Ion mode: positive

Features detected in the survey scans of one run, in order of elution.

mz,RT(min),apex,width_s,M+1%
111.963,12.09,6.2e0,12,-
111.519,12.11,2.1e1,3,-
423.325,12.11,1.5e1,7,-
108.905,12.11,1.1e1,15,-
128.031,12.11,8.4e0,6,-
100.708,12.11,5.1e0,6,-
396.330,12.12,3.1e1,7,35
183.924,12.12,1.5e1,8,-
250.861,12.14,1.7e1,7,-
186.979,12.16,3.7e1,14,-
153.961,12.16,1.5e1,10,-
156.989,12.16,1.4e1,14,-
223.988,12.16,1.2e1,8,-
111.973,12.16,1.1e1,12,-
185.923,12.17,2.1e1,18,-
109.968,12.17,1.0e1,15,-
291.884,12.19,2.4e1,12,-
252.856,12.19,1.9e1,7,-
103.960,12.19,1.2e1,8,-
268.891,12.19,8.1e0,10,-
106.907,12.19,8.1e0,17,-
182.960,12.23,3.3e1,9,-
102.504,12.23,1.9e1,12,-
277.180,12.23,1.7e1,8,-
113.015,12.23,1.6e1,11,-
258.893,12.23,1.1e1,8,-
141.988,12.24,1.8e1,7,-
298.077,12.24,6.1e0,11,-
111.518,12.26,3.1e1,6,-
297.084,12.26,2.1e1,6,-
109.971,12.26,1.3e1,6,-
149.024,12.26,1.1e1,16,-
297.078,12.28,2.0e1,6,-
384.314,12.28,1.8e1,8,-
153.125,12.28,1.0e1,11,-
178.988,12.28,1.0e1,12,-
135.924,12.28,7.5e0,5,-
109.511,12.28,5.5e0,16,-
140.951,12.29,2.2e1,10,-
441.163,12.29,9.1e0,5,-
187.923,12.31,2.7e1,22,-
108.515,12.31,2.2e1,11,-
181.926,12.31,1.6e1,9,-
100.394,12.31,1.2e1,15,-
100.144,12.31,1.1e1,9,-
572.433,12.31,8.1e0,9,-
108.965,12.33,9.9e0,12,-
100.161,12.33,7.2e0,9,-
153.129,12.35,1.3e1,13,-
103.962,12.35,1.3e1,11,-
183.923,12.35,1.2e1,11,-
116.971,12.35,1.2e1,13,-
256.912,12.35,1.1e1,9,-
102.091,12.35,1.1e1,9,-
245.883,12.36,2.4e1,11,-
149.020,12.36,9.1e0,10,-
118.960,12.36,9.1e0,6,-
100.258,12.36,7.8e0,10,-
154.967,12.38,2.7e1,13,-
119.961,12.38,2.1e1,4,-
296.878,12.38,7.1e0,9,-
252.865,12.40,1.8e1,6,-
185.984,12.40,1.1e1,6,-
124.959,12.40,1.0e1,8,-
186.924,12.40,1.0e1,8,-
187.926,12.41,1.9e1,10,-
112.960,12.41,1.2e1,17,-
133.934,12.43,9.1e0,12,-
223.986,12.45,1.4e1,10,-
103.957,12.45,1.0e1,11,-
245.878,12.46,3.2e1,6,-
112.956,12.46,1.3e1,9,-
189.929,12.46,1.2e1,9,-
109.968,12.46,1.1e1,10,-
391.805,12.46,7.1e0,7,-
283.269,12.46,6.8e0,8,-
142.988,12.48,2.8e1,16,-
108.907,12.48,1.2e1,13,-
110.979,12.48,7.1e0,7,-
572.415,12.48,6.2e0,7,-
101.131,12.48,5.9e0,8,-
102.129,12.48,5.1e0,9,-
241.886,12.50,2.5e1,5,-
291.888,12.50,2.4e1,6,-
147.933,12.50,2.4e1,20,-
100.089,12.50,1.1e1,13,-
176.956,12.52,9.0e0,7,-
256.916,12.53,6.1e0,9,-
170.094,12.53,6.1e0,13,-
149.937,12.55,2.1e1,18,-
112.516,12.55,1.1e1,8,-
161.965,12.55,7.6e0,9,-
355.070,12.57,1.8e1,7,-
184.923,12.57,1.4e1,12,-
556.433,12.57,1.1e1,11,-
158.960,12.58,2.9e1,20,-
389.821,12.58,8.5e0,6,-
396.324,12.58,7.1e0,4,-
281.053,12.60,1.6e1,15,-
278.048,12.60,1.5e1,9,-
